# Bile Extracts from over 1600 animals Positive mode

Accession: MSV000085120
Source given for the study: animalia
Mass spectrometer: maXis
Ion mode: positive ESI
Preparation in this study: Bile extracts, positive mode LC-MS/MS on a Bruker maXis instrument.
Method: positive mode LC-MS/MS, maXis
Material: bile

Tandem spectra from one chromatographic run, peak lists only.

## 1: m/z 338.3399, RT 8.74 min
- 97.1012,24
- 107.0823,21
- 119.0806,16
- 123.1162,20
- 153.1254,18
- 163.1691,12
- 172.1764,14
- 177.1661,25
- 184.0340,13
- 184.0694,100
- 191.1789,15
- 264.2736,30
- 296.3223,14
- 299.2956,13

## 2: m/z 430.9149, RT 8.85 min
- 149.0947,7
- 149.1350,7
- 158.9603,100
- 163.1137,19
- 165.0903,75
- 166.0128,5
- 166.0932,12
- 175.1159,9
- 177.0651,5
- 177.0937,14
- 189.0571,5
- 189.1241,6
- 191.0820,5
- 191.1055,14
- 201.1301,6
- 205.1217,29
- 206.1191,6
- 219.1326,10
- 226.9121,7
- 226.9494,58
- 229.1677,5
- 233.1436,7
- 275.2059,5
- 303.2432,5
- 317.2081,6
- 401.3217,5
- 429.3282,24
- 429.3726,28

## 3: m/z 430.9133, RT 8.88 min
- 149.0764,5
- 158.9627,100
- 158.9941,4
- 163.0802,6
- 163.1150,11
- 165.0923,38
- 166.0943,14
- 177.0732,8
- 177.0967,8
- 179.0904,5
- 184.8830,5
- 191.1067,6
- 192.1023,4
- 201.1329,5
- 205.1242,12
- 219.1263,7
- 226.9477,38
- 227.9301,6
- 233.1535,7
- 401.3338,4
- 429.2127,5
- 429.2763,6
- 429.3255,21

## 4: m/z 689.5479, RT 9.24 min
- 158.9604,8
- 184.0391,17
- 184.0721,100
- 185.0860,6
- 195.0777,4
- 216.9238,7
- 226.9505,18
- 246.0995,4
- 404.9226,4
- 420.8944,4
- 686.4253,8
- 686.5933,4
- 687.3920,5
- 687.4390,4
- 687.5367,9

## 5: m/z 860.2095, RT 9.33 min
- 146.9852,5
- 200.9465,11
- 216.9243,6
- 226.9530,21
- 270.9740,8
- 329.3176,4
- 413.2252,5
- 430.9066,6
- 497.3943,9
- 666.4659,6
- 725.5380,5
- 856.0488,7
- 856.2114,57
- 856.9922,10
- 857.0607,7
- 857.2111,100
- 857.7002,8
- 858.0322,7
- 858.2153,81
- 858.5268,7
- 860.2104,29

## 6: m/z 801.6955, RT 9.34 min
- 97.0652,4
- 135.0030,9
- 156.9881,4
- 158.9612,8
- 165.0149,4
- 200.9547,15
- 226.9481,36
- 293.1311,4
- 326.8956,6
- 404.9132,4
- 430.9280,4
- 431.1608,4
- 432.1462,5
- 433.2091,7
- 433.2301,9
- 463.3702,5
- 488.9071,4
- 533.4612,21
- 545.4379,14
- 546.4583,7
- 593.2378,4
- 594.2762,7
- 598.3380,3
- 798.5919,5
- 799.5012,5
- 799.5792,5
- 801.6966,100

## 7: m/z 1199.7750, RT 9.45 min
- 226.9521,5
- 399.8104,2
- 430.9017,2
- 663.4692,1
- 676.3691,2
- 722.7474,2
- 760.8057,2
- 858.5030,2
- 1197.6620,4
- 1197.7787,11
- 1199.7756,100

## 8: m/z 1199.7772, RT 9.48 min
- 158.9554,2
- 219.1591,1
- 226.9568,3
- 362.9338,2
- 462.8788,2
- 515.8834,1
- 564.2645,1
- 711.5491,2
- 725.5605,1
- 731.3885,1
- 732.4302,2
- 857.5077,1
- 1197.7694,3
- 1199.7743,100

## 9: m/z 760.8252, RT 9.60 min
- 158.9603,23
- 181.0400,4
- 184.0788,5
- 200.9520,25
- 216.9249,35
- 218.9274,8
- 226.9518,100
- 227.9575,7
- 264.1842,4
- 270.9713,7
- 284.9104,7
- 286.9630,4
- 294.9451,8
- 310.9311,4
- 336.9423,7
- 352.8941,10
- 353.9074,4
- 354.8865,5
- 362.8921,4
- 362.9320,6
- 370.9359,4
- 391.2052,11
- 392.2143,8
- 420.8916,6
- 423.8980,6
- 430.9018,5
- 623.3924,5
- 691.4950,5

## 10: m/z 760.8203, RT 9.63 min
- 135.1180,6
- 158.9486,11
- 158.9654,14
- 172.0227,4
- 200.9551,19
- 202.9841,4
- 216.8846,6
- 216.9222,47
- 218.9173,24
- 226.9497,100
- 270.9841,6
- 284.9157,5
- 286.9673,6
- 294.9420,4
- 310.9301,6
- 326.8995,4
- 352.8937,26
- 354.8692,4
- 362.9212,9
- 391.1977,10
- 392.2036,5
- 393.2079,7
- 418.9807,4
- 420.8890,12
- 422.8786,12
- 488.8631,5
- 727.3232,5
- 757.5887,5

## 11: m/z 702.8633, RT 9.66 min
- 158.9079,4
- 158.9627,34
- 175.0332,4
- 184.0718,41
- 185.0811,4
- 200.9529,6
- 216.9269,4
- 226.9500,100
- 227.9508,5
- 260.9603,2
- 267.1076,4
- 270.9607,3
- 294.9396,8
- 301.1198,3
- 310.9304,2
- 335.1447,6
- 337.2099,3
- 362.2800,3
- 362.8895,5
- 362.9258,11
- 396.8641,2
- 430.9144,6
- 633.4791,3

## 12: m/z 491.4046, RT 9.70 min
- 158.9608,24
- 200.9472,4
- 216.9216,9
- 218.9210,7
- 226.9451,9
- 252.2084,3
- 491.4027,100

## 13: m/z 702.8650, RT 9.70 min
- 120.0037,3
- 158.9624,30
- 162.0524,3
- 184.0241,3
- 184.0709,32
- 185.0656,2
- 200.9540,4
- 216.9232,7
- 226.9491,100
- 227.9535,3
- 244.9660,3
- 294.9060,3
- 345.1894,2
- 362.9254,10
- 363.1866,3
- 367.1105,3
- 386.8727,3
- 430.9263,3
- 460.8309,2
- 633.4465,3
- 652.4658,2
- 699.5707,3

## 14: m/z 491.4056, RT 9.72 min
- 158.9620,23
- 162.0198,4
- 200.9547,5
- 216.9218,14
- 226.9532,5
- 321.0790,4
- 489.4251,5
- 491.4022,100

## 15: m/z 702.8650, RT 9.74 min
- 104.1110,3
- 146.9772,3
- 158.9123,2
- 158.9625,45
- 184.0744,61
- 185.0736,2
- 190.9325,3
- 200.9494,3
- 216.9230,5
- 226.9506,100
- 227.9432,4
- 228.9536,2
- 239.0939,3
- 239.9698,3
- 269.1411,3
- 287.9106,2
- 293.2108,3
- 294.9386,7
- 297.8964,2
- 362.8670,3
- 362.9248,10
- 420.8848,3
- 491.4097,2
- 564.4498,3

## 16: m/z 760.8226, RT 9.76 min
- 158.9611,29
- 181.1466,5
- 184.0804,4
- 190.9203,4
- 200.9136,7
- 200.9533,29
- 216.9228,56
- 218.9156,8
- 226.9519,100
- 227.9445,4
- 228.9562,4
- 255.0638,4
- 286.8994,7
- 294.9390,5
- 336.9223,7
- 349.2251,4
- 352.9013,19
- 354.8815,7
- 362.9307,7
- 363.1082,4
- 391.2105,12
- 393.2108,7
- 420.8755,8
- 421.9038,6
- 422.8612,7
- 472.9063,5
- 482.8477,4
- 646.4592,4

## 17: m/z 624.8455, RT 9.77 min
- 158.9650,19
- 200.9521,16
- 216.9206,20
- 217.9260,4
- 218.9198,12
- 222.9729,4
- 226.9490,52
- 267.9353,4
- 286.9768,4
- 294.9150,6
- 295.0855,4
- 311.3022,5
- 340.3549,7
- 351.9655,5
- 352.9037,4
- 354.8296,3
- 362.9432,4
- 413.9826,7
- 475.9994,6
- 477.9810,9
- 491.4045,6
- 540.0048,20
- 541.0161,7
- 558.0098,6
- 559.0201,4
- 621.4996,5
- 622.0318,100
- 623.0354,24

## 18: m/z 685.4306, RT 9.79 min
- 134.9796,1
- 135.0016,1
- 158.9415,1
- 158.9631,2
- 165.0844,1
- 184.0701,3
- 200.9511,2
- 216.9218,4
- 218.9197,1
- 226.9470,6
- 227.9480,1
- 244.9839,1
- 258.8940,1
- 270.9982,1
- 284.8833,1
- 319.1144,1
- 354.8967,1
- 369.3475,1
- 685.4337,100

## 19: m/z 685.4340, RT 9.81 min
- 226.9479,1
- 685.4338,100

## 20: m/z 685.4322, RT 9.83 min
- 685.4333,100

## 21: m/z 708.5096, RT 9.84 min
- 158.9566,9
- 200.9118,9
- 200.9525,50
- 216.9235,18
- 226.9530,27
- 341.1395,8
- 352.9065,6
- 437.2004,12
- 439.1954,17
- 440.2080,9
- 464.3325,7
- 495.2661,100
- 496.2655,25
- 528.4855,7
- 551.3262,88
- 552.2214,7
- 552.3348,20
- 553.4272,6
- 607.3151,16
- 607.3848,67
- 608.3193,10
- 608.3870,39
- 663.2704,7
- 663.3670,11
- 663.4597,36
- 664.4064,7
- 664.4556,21
- 706.5244,10

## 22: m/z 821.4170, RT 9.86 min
- 135.1130,4
- 147.9956,4
- 153.1371,4
- 158.9646,16
- 174.9510,10
- 200.9529,11
- 209.1186,4
- 216.9235,16
- 218.9191,8
- 226.9182,10
- 226.9486,53
- 228.9523,4
- 276.1234,5
- 310.9313,6
- 326.8997,4
- 338.3425,4
- 348.9749,4
- 352.8865,5
- 362.9091,4
- 437.1756,4
- 462.8758,4
- 498.9252,4
- 638.6079,4
- 685.3308,6
- 685.4395,100
- 686.4405,49
- 687.4466,10
- 753.6564,4

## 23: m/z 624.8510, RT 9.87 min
- 125.9889,5
- 135.0094,5
- 158.9640,33
- 200.9473,19
- 216.8909,7
- 216.9209,33
- 218.9179,16
- 226.8956,6
- 226.9522,30
- 254.1112,5
- 290.9136,4
- 340.3602,6
- 352.8887,7
- 373.9756,4
- 413.9713,8
- 415.9696,5
- 455.9805,11
- 477.9689,8
- 540.0103,16
- 557.9865,5
- 558.0212,8
- 559.5205,9
- 563.4301,5
- 621.4808,4
- 621.9080,11
- 622.0305,100
- 622.9747,14
- 623.0191,16

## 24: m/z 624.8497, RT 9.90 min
- 137.1427,3
- 158.9634,15
- 200.9475,15
- 216.9204,33
- 218.9227,6
- 226.9469,41
- 253.1159,5
- 254.0847,7
- 255.0977,4
- 255.1228,8
- 257.0617,4
- 284.9972,4
- 340.3532,8
- 352.9359,3
- 393.9737,7
- 413.9284,5
- 413.9734,6
- 455.9315,4
- 459.8906,3
- 475.9885,5
- 477.9884,9
- 491.3658,4
- 539.9318,4
- 540.0107,17
- 541.0156,4
- 558.0070,9
- 622.0226,100
- 623.0355,23

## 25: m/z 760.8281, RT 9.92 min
- 101.0663,5
- 135.0048,4
- 158.9248,4
- 158.9643,24
- 198.9610,4
- 200.9525,20
- 212.1642,4
- 216.9225,49
- 218.9129,15
- 226.9504,100
- 257.0639,4
- 270.9850,6
- 312.9634,5
- 336.9340,4
- 352.8589,6
- 352.9075,13
- 354.8711,7
- 362.9282,15
- 386.0291,4
- 393.1974,6
- 395.2267,4
- 405.9295,4
- 420.8826,9
- 430.9122,4
- 447.8871,4
- 692.5362,5
- 757.5948,4
- 758.5467,4

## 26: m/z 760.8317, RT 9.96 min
- 101.0679,4
- 135.0036,8
- 136.0013,5
- 158.9488,7
- 158.9637,16
- 200.9517,20
- 216.9209,34
- 218.9130,8
- 222.8633,4
- 226.9486,100
- 227.2264,4
- 227.9501,4
- 270.9807,7
- 284.9261,4
- 294.9355,6
- 297.2284,4
- 298.0273,5
- 324.9168,4
- 336.9196,5
- 336.9344,7
- 352.8882,9
- 362.9236,9
- 389.1984,4
- 391.1930,5
- 420.8777,4
- 430.9008,12
- 757.5432,4
- 758.5476,5

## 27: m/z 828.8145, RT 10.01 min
- 158.9599,8
- 166.0964,7
- 179.1021,5
- 200.9505,12
- 216.9175,43
- 218.9162,15
- 226.9496,100
- 243.9420,7
- 255.1427,5
- 264.2664,13
- 276.9517,6
- 284.9141,6
- 286.9080,6
- 292.9612,5
- 294.9416,9
- 352.8932,18
- 353.9283,6
- 354.9522,7
- 362.9228,13
- 363.9196,5
- 368.9974,5
- 420.8792,17
- 422.8823,6
- 430.9008,12
- 488.8881,6
- 490.8309,7
- 558.8504,6
- 653.4519,5

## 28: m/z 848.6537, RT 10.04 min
- 107.9670,6
- 135.0057,11
- 158.9394,7
- 158.9658,17
- 200.9120,7
- 200.9519,24
- 216.9239,6
- 226.9493,40
- 227.9561,6
- 242.9442,7
- 243.0543,7
- 243.9491,10
- 244.0733,7
- 270.9644,9
- 280.2264,5
- 298.0055,8
- 302.1780,5
- 336.9228,9
- 338.9016,7
- 404.9236,5
- 430.9080,11
- 437.1882,9
- 438.8678,5
- 476.1939,5
- 579.4554,5
- 654.4750,5
- 725.4424,5
- 848.6570,100

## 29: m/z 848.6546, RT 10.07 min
- 158.9530,14
- 193.1069,7
- 200.9540,13
- 218.9057,6
- 226.9488,77
- 227.0189,6
- 228.9349,6
- 243.9339,6
- 290.9492,5
- 294.9461,7
- 300.8904,7
- 319.2227,6
- 326.0979,6
- 336.9105,13
- 342.8630,6
- 362.9303,9
- 378.8983,6
- 394.8815,8
- 437.1960,8
- 437.8710,7
- 473.9045,7
- 478.2216,6
- 520.5212,7
- 528.4708,9
- 652.3990,8
- 711.5552,7
- 845.1011,6
- 848.6560,100

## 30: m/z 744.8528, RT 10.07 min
- 135.0013,13
- 140.0692,7
- 158.9663,13
- 200.9119,6
- 200.9510,100
- 216.9254,8
- 218.9187,7
- 226.8643,5
- 226.9512,28
- 268.9405,5
- 270.9750,37
- 301.1970,5
- 311.0266,4
- 336.9239,22
- 338.9514,5
- 351.2329,4
- 352.8609,4
- 373.2068,6
- 374.2060,5
- 375.1956,15
- 376.1689,4
- 404.9167,9
- 453.1747,4
- 577.9365,5
- 613.4568,5
- 686.4404,6
- 741.5168,4
- 742.5743,9

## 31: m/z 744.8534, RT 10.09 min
- 135.0007,13
- 158.9632,19
- 200.9529,100
- 201.9551,8
- 218.9296,5
- 226.9487,44
- 242.9957,6
- 248.8936,6
- 268.9302,7
- 270.9762,38
- 294.8781,5
- 294.9362,6
- 336.8663,9
- 336.9096,26
- 351.2146,5
- 373.2045,16
- 375.2152,27
- 376.2007,6
- 377.2260,6
- 379.9304,5
- 404.9174,11
- 405.2876,5
- 472.8867,7
- 741.5369,8
- 742.5494,7
- 743.0532,6

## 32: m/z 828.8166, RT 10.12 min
- 135.0049,5
- 140.0694,5
- 149.0171,6
- 151.1507,5
- 158.9660,16
- 200.9587,6
- 216.9203,37
- 218.9011,6
- 226.9507,100
- 227.9597,7
- 228.9444,6
- 254.2855,5
- 264.2611,13
- 268.9435,6
- 270.9850,6
- 278.0396,5
- 284.9125,8
- 294.9278,11
- 301.0710,5
- 352.9014,29
- 354.8919,12
- 362.9272,18
- 420.8829,27
- 430.8980,9
- 458.2110,5
- 498.8949,6
- 571.4863,7
- 617.6225,5

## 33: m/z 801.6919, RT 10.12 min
- 158.9646,30
- 200.9531,33
- 226.9520,100
- 256.9585,5
- 264.2553,7
- 265.2700,8
- 270.9807,22
- 282.2866,6
- 294.9376,6
- 314.9539,5
- 325.2158,5
- 326.8950,8
- 333.0211,7
- 336.8997,9
- 362.9322,30
- 392.9478,5
- 394.9024,9
- 430.9100,8
- 431.1735,6
- 431.2384,14
- 435.2000,6
- 498.8872,7
- 545.4548,7
- 674.4677,5
- 799.4653,5
- 799.5580,11
- 799.6187,10
- 801.6942,53

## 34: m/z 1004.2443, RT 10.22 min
- 158.9542,13
- 200.9460,10
- 216.9187,8
- 226.9474,72
- 260.9522,6
- 265.9608,5
- 294.9375,7
- 336.9163,6
- 352.8858,6
- 362.8608,5
- 362.9295,20
- 393.8413,5
- 394.8692,6
- 404.9205,6
- 430.9023,17
- 430.9278,15
- 437.1863,5
- 461.1931,5
- 462.8740,8
- 498.9036,8
- 524.8441,5
- 530.8799,5
- 540.8298,5
- 593.2704,10
- 598.8587,5
- 634.8923,5
- 827.7278,5
- 1004.2512,100

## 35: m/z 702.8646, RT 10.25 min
- 109.1027,1
- 158.9623,31
- 160.9710,2
- 162.0486,5
- 184.0742,21
- 200.9514,3
- 226.9506,100
- 227.9531,3
- 228.9530,2
- 270.9724,2
- 294.8660,1
- 294.9350,6
- 362.9256,8
- 430.9130,3
- 640.4158,2

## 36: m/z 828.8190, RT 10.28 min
- 121.0971,5
- 134.9998,5
- 158.9619,19
- 177.0102,5
- 200.9551,17
- 216.9208,42
- 218.8879,5
- 218.9189,11
- 226.9501,100
- 270.9660,15
- 283.9781,5
- 284.9236,5
- 294.9335,13
- 336.9259,6
- 337.9333,5
- 352.8269,5
- 352.8889,23
- 354.9017,7
- 362.8927,5
- 362.9344,17
- 369.8983,5
- 420.8842,23
- 422.8790,10
- 430.9118,12
- 435.9373,5
- 461.2069,5
- 571.4287,5
- 826.5966,6

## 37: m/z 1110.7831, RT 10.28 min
- 134.9911,8
- 158.9691,15
- 200.9519,9
- 216.9212,10
- 226.9501,100
- 270.9469,6
- 275.1254,6
- 294.9026,8
- 294.9462,10
- 299.0135,5
- 318.3575,6
- 352.8942,10
- 362.9283,35
- 363.9154,7
- 422.8883,8
- 430.9106,58
- 431.8939,5
- 431.9144,6
- 447.9113,8
- 498.9022,23
- 566.8987,24
- 567.8932,7
- 626.1104,5
- 633.9250,6
- 634.8508,7
- 634.8928,13
- 820.8801,5
- 837.6911,8

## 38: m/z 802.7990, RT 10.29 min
- 135.1181,5
- 158.9659,19
- 176.0695,5
- 184.0652,5
- 200.9102,5
- 200.9558,43
- 226.9503,100
- 227.9554,5
- 241.0133,5
- 243.9256,6
- 243.9459,7
- 270.9768,11
- 294.9373,10
- 336.9167,6
- 362.9231,10
- 394.8701,5
- 394.8983,8
- 396.9330,5
- 420.8681,5
- 430.9114,10
- 433.2592,6
- 464.8842,6
- 464.9131,5
- 498.9095,6
- 556.8676,5
- 566.8960,5
- 799.5143,5
- 799.5701,6

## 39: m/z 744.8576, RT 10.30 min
- 135.0029,18
- 158.9630,5
- 176.0674,8
- 195.0653,4
- 200.9528,100
- 216.9193,10
- 218.9095,7
- 226.9539,27
- 268.9389,6
- 268.9618,4
- 270.9175,4
- 270.9791,33
- 294.9446,4
- 326.8978,4
- 336.8546,6
- 336.9255,26
- 338.8911,4
- 373.1907,4
- 375.1599,12
- 375.2133,27
- 376.2156,6
- 377.2191,8
- 378.1944,5
- 404.8827,8
- 409.9539,5
- 437.1871,4
- 472.9046,8
- 741.5372,5

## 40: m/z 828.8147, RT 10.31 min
- 158.9580,11
- 162.0482,6
- 200.9536,13
- 216.9196,29
- 218.8827,5
- 218.9226,13
- 226.9511,100
- 244.9707,5
- 245.1216,5
- 270.9696,5
- 294.9335,14
- 306.0377,5
- 349.2019,4
- 352.8592,6
- 352.8961,21
- 354.8880,9
- 362.9236,19
- 406.8602,4
- 420.7965,6
- 420.8801,13
- 422.8778,10
- 430.8961,11
- 437.2028,4
- 472.9141,6
- 556.8806,4
- 571.4713,5
- 572.4684,4
- 825.5909,4

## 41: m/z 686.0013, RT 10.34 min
- 158.9616,32
- 184.0702,25
- 200.9580,30
- 216.9220,39
- 218.9209,18
- 226.9516,100
- 239.0015,12
- 239.0955,10
- 241.0998,10
- 243.9433,16
- 270.9782,18
- 276.9197,15
- 285.0299,10
- 294.9171,16
- 301.2105,10
- 336.9311,13
- 358.9984,16
- 359.0368,13
- 361.0399,12
- 362.9295,11
- 420.8964,11
- 429.0884,12
- 430.0957,14
- 430.8447,10
- 430.9167,12
- 498.8987,10
- 617.5165,20
- 618.4929,13

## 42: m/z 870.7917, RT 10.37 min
- 135.0002,6
- 135.1229,5
- 158.9648,28
- 189.0587,5
- 200.9536,22
- 216.9243,18
- 226.9501,100
- 227.9486,10
- 240.9646,5
- 270.9789,10
- 292.9678,6
- 294.8976,6
- 294.9267,11
- 327.9212,10
- 336.9199,6
- 352.8990,5
- 362.9237,37
- 378.9138,4
- 380.9410,5
- 394.9029,4
- 396.8407,7
- 430.8637,5
- 430.9148,13
- 461.8705,5
- 463.8828,5
- 799.5915,5
- 868.7053,6

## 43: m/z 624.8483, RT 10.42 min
- 107.9636,4
- 134.9998,6
- 158.9587,19
- 162.0557,4
- 200.9540,17
- 216.8907,5
- 216.9218,30
- 218.9271,5
- 226.9508,43
- 265.9555,4
- 285.0013,5
- 308.9413,5
- 336.8886,4
- 340.3481,4
- 351.9635,6
- 352.8886,4
- 415.9807,4
- 422.8975,4
- 475.9916,4
- 477.9845,8
- 539.9113,4
- 540.0009,27
- 541.0151,6
- 558.0138,6
- 621.8933,4
- 622.0245,100
- 623.0027,13
- 623.0361,20

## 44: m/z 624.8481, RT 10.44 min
- 158.9343,4
- 158.9667,26
- 166.9735,4
- 200.9496,20
- 208.9381,4
- 216.9192,26
- 218.9085,9
- 226.9521,47
- 286.0367,5
- 311.2932,12
- 331.9499,5
- 336.9211,5
- 340.3534,5
- 352.8966,6
- 353.9533,5
- 361.2240,4
- 393.9577,9
- 413.9832,6
- 415.9651,6
- 455.9659,5
- 475.9713,9
- 477.9821,10
- 539.9943,18
- 541.0195,8
- 542.0377,4
- 558.0240,14
- 622.0258,100
- 623.0318,22

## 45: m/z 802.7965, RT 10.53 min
- 98.9684,3
- 125.0170,3
- 134.9990,4
- 158.9628,11
- 177.1575,3
- 198.9779,3
- 200.9490,18
- 216.9193,7
- 226.8412,3
- 226.9485,100
- 227.9415,5
- 250.1710,3
- 256.9294,3
- 256.9603,4
- 270.9746,7
- 294.9301,10
- 326.8355,3
- 326.8834,3
- 326.9466,6
- 336.9301,8
- 352.8950,3
- 362.8936,4
- 362.9241,7
- 394.8819,7
- 404.9011,4
- 430.9144,10
- 472.9009,4
- 800.6698,3

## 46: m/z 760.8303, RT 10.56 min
- 135.0284,5
- 158.9630,20
- 200.9246,7
- 200.9500,13
- 210.1252,4
- 213.0979,4
- 216.9232,51
- 218.9133,7
- 226.9499,100
- 270.9447,5
- 275.9070,5
- 284.9153,5
- 284.9926,5
- 294.9387,11
- 297.9802,3
- 343.2286,3
- 352.8553,4
- 352.9025,18
- 354.0459,4
- 354.8965,8
- 362.9003,6
- 362.9348,9
- 389.2259,5
- 430.9145,4
- 437.1817,4
- 446.8538,4
- 488.8699,4
- 540.8921,3

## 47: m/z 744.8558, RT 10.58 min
- 134.9523,5
- 134.9998,14
- 135.1067,4
- 158.9591,9
- 200.9516,100
- 218.9209,4
- 226.9119,4
- 226.9465,32
- 270.9780,26
- 320.8913,5
- 336.9245,27
- 359.2108,4
- 362.9181,8
- 375.2100,7
- 377.2178,10
- 391.8967,4
- 403.1188,4
- 404.8948,8
- 404.9279,9
- 406.9205,4
- 414.2678,4
- 437.1951,4
- 472.8826,4
- 741.5256,5
- 741.6342,4

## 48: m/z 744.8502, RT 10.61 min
- 129.9879,4
- 132.9859,5
- 134.9982,15
- 158.9517,9
- 200.8933,4
- 200.9501,100
- 226.9230,12
- 226.9515,35
- 244.9731,4
- 261.1202,4
- 268.9054,4
- 268.9342,7
- 269.9838,4
- 270.9760,25
- 336.9266,15
- 362.9213,4
- 373.2121,4
- 375.1645,4
- 375.1973,11
- 376.2151,8
- 377.2252,7
- 379.2043,4
- 404.9031,11
- 406.9424,4
- 430.9088,6
- 472.9074,6
- 488.8822,4
- 741.5568,5

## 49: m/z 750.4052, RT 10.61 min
- 134.9993,5
- 158.9588,5
- 200.9494,7
- 216.9203,8
- 217.9363,2
- 226.9447,16
- 227.9494,2
- 270.9764,9
- 280.9954,2
- 318.1905,2
- 323.0474,2
- 327.2170,2
- 328.2172,2
- 342.0538,2
- 352.8961,3
- 362.9282,2
- 383.2173,2
- 406.9471,2
- 430.8914,2
- 693.3610,3
- 696.3176,2
- 709.3767,100
- 710.3770,42
- 711.2361,2
- 711.3835,53
- 712.3734,11
- 713.3833,4
- 750.4103,5

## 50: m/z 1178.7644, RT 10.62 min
- 158.9597,12
- 200.9550,6
- 226.9494,100
- 270.9756,11
- 294.9415,13
- 312.0471,7
- 336.9241,7
- 352.8877,6
- 362.8724,6
- 362.9255,29
- 420.8539,6
- 430.9091,59
- 434.9284,7
- 465.2098,9
- 498.8896,18
- 566.8765,24
- 599.8660,6
- 634.8082,7
- 634.8760,14
- 657.0634,6
- 694.8308,6
- 702.8035,16
- 702.8711,19
- 770.8453,9
- 770.8836,9
- 836.5504,7
- 836.6693,7
- 906.8306,8

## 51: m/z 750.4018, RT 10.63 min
- 134.9977,3
- 158.9575,4
- 176.0155,2
- 184.0727,2
- 200.9518,4
- 216.9142,4
- 226.9479,17
- 270.9728,4
- 285.0190,2
- 286.9834,2
- 383.2352,2
- 693.3024,2
- 693.3531,4
- 694.3453,2
- 695.3195,3
- 709.1451,2
- 709.2407,6
- 709.3832,100
- 710.2069,3
- 710.2620,2
- 710.3811,53
- 711.2761,7
- 711.3830,59
- 712.2703,4
- 712.3079,5
- 712.3793,21
- 713.3983,4
- 750.4113,5
